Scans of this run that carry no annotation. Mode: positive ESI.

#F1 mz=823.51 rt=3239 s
dominant [above 40% of base peak]: 823.511 / 711.386
intermediate [10-40%]: 712.389 / 599.261
minor [below 10%]: 184.073 / 713.392 / 600.263 / 487.135 / 175.133 / 565.512 / 233.174 / 564.572 / 413.265 / 327.289 / 549.342 / 488.141 / 532.316 / 227.200 / 601.261 / 307.263 / 299.060 / 469.238 / 255.233 / 478.325 / 191.000 / 425.136 / 321.170 / 308.066

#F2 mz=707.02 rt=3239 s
dominant [above 40% of base peak]: 184.073 / 278.284
intermediate [10-40%]: 162.112 / 175.133 / 689.619 / 276.268 / 394.346 / 602.551 / 690.621 / 393.297 / 233.174 / 279.287 / 157.122 / 336.326
minor [below 10%]: 290.284 / 628.529 / 227.200 / 603.552 / 565.520 / 380.316 / 283.262 / 551.502 / 284.266 / 266.284 / 292.300 / 185.077 / 645.625 / 537.484

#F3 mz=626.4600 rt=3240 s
dominant [above 40% of base peak]: 285.278
intermediate [10-40%]: 286.282 / 313.309
minor [below 10%]: 227.200 / 303.289 / 314.313 / 215.201 / 175.133 / 187.169 / 287.285 / 159.138 / 201.185 / 135.117 / 149.132 / 257.247 / 139.112 / 157.122 / 163.148 / 173.154 / 229.216 / 247.241 / 153.127 / 131.107 / 149.023 / 177.164 / 167.143 / 265.251 / 145.122

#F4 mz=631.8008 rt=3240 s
dominant [above 40% of base peak]: 175.133 / 157.122
intermediate [10-40%]: 233.175 / 149.023 / 438.259 / 227.201
minor [below 10%]: 133.086 / 447.291 / 176.136 / 577.279 / 437.251 / 184.073 / 173.133 / 159.138 / 228.204 / 505.334 / 389.251 / 234.178 / 621.418 / 413.265 / 173.117 / 313.273 / 283.264 / 478.328 / 291.214 / 158.126 / 563.375 / 137.107

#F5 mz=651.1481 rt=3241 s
dominant [above 40% of base peak]: 175.133 / 157.122 / 233.174
intermediate [10-40%]: 340.357 / 176.136 / 149.023
minor [below 10%]: 159.138 / 291.217 / 184.073 / 285.279 / 251.186 / 223.063 / 309.228 / 173.117 / 367.269 / 234.178 / 299.062 / 158.126 / 447.293 / 505.331 / 135.117 / 225.043 / 563.374 / 621.417 / 338.342 / 341.360 / 389.249 / 149.133

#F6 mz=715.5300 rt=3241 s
dominant [above 40% of base peak]: 713.612 / 475.382 / 474.379 / 175.133 / 236.149 / 457.371
intermediate [10-40%]: 227.200 / 149.023 / 456.368 / 476.385 / 184.073 / 233.174 / 157.122 / 573.487 / 575.501 / 237.152 / 712.610
minor [below 10%]: 458.375 / 574.492 / 297.258 / 228.204 / 291.216 / 563.377 / 477.391 / 576.505 / 159.138 / 176.136 / 367.268

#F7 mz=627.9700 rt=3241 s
dominant [above 40% of base peak]: 285.278
intermediate [10-40%]: 286.282 / 227.200 / 313.309 / 175.133
minor [below 10%]: 314.312 / 233.174 / 287.284 / 303.287 / 228.204 / 215.201 / 187.169 / 247.242 / 201.185 / 173.154 / 229.216 / 265.252 / 257.246 / 181.159 / 355.069 / 313.274 / 177.163

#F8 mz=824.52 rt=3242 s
dominant [above 40% of base peak]: 824.514 / 711.386
intermediate [10-40%]: 712.389 / 599.261
minor [below 10%]: 713.392 / 600.263 / 487.136 / 184.073 / 175.133 / 565.510 / 601.265 / 549.338 / 413.266 / 437.219 / 714.395 / 532.317 / 488.141 / 233.175 / 420.191 / 425.136 / 325.093 / 564.569 / 308.066 / 555.271 / 533.319 / 667.397

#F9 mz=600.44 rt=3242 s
dominant [above 40% of base peak]: 175.133 / 233.175
intermediate [10-40%]: 471.302 / 473.318 / 447.292 / 527.366 / 389.250 / 413.267 / 563.378 / 505.333 / 291.216 / 176.136
minor [below 10%]: 472.305 / 295.227 / 296.294 / 309.227 / 251.185 / 255.232 / 478.328 / 528.369 / 529.381 / 294.279 / 278.283 / 173.117 / 193.195 / 313.274 / 184.073 / 234.178

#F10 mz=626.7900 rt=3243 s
dominant [above 40% of base peak]: 285.278
intermediate [10-40%]: 286.282 / 313.309 / 227.200
minor [below 10%]: 175.133 / 314.313 / 303.290 / 149.023 / 157.122 / 287.286 / 233.174 / 201.185 / 139.112 / 215.201 / 159.138 / 135.117 / 173.154 / 187.169 / 149.133 / 145.122 / 247.242 / 163.148 / 495.267 / 153.127

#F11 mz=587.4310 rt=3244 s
dominant [above 40% of base peak]: 175.133 / 157.122
intermediate [10-40%]: 227.200 / 233.175 / 473.318 / 413.267 / 296.294 / 478.327 / 474.321 / 228.204 / 149.023 / 281.912 / 503.138 / 417.254 / 282.279 / 254.888 / 278.283
minor [below 10%]: 123.117 / 184.074 / 490.327 / 176.136 / 479.333 / 159.138 / 173.131 / 568.533 / 161.132 / 236.877 / 191.179

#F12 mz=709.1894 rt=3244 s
dominant [above 40% of base peak]: 278.284
intermediate [10-40%]: 162.112 / 175.133 / 184.073 / 236.149 / 279.287 / 486.378 / 691.633 / 472.363 / 233.175 / 460.363 / 336.326 / 157.122 / 689.618 / 397.346 / 604.565
minor [below 10%]: 352.321 / 276.268 / 692.637 / 690.622 / 474.379 / 602.551 / 285.278 / 468.368 / 380.315 / 266.284 / 290.284 / 442.352

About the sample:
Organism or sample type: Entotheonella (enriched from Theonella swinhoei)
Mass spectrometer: Q Exactive
Data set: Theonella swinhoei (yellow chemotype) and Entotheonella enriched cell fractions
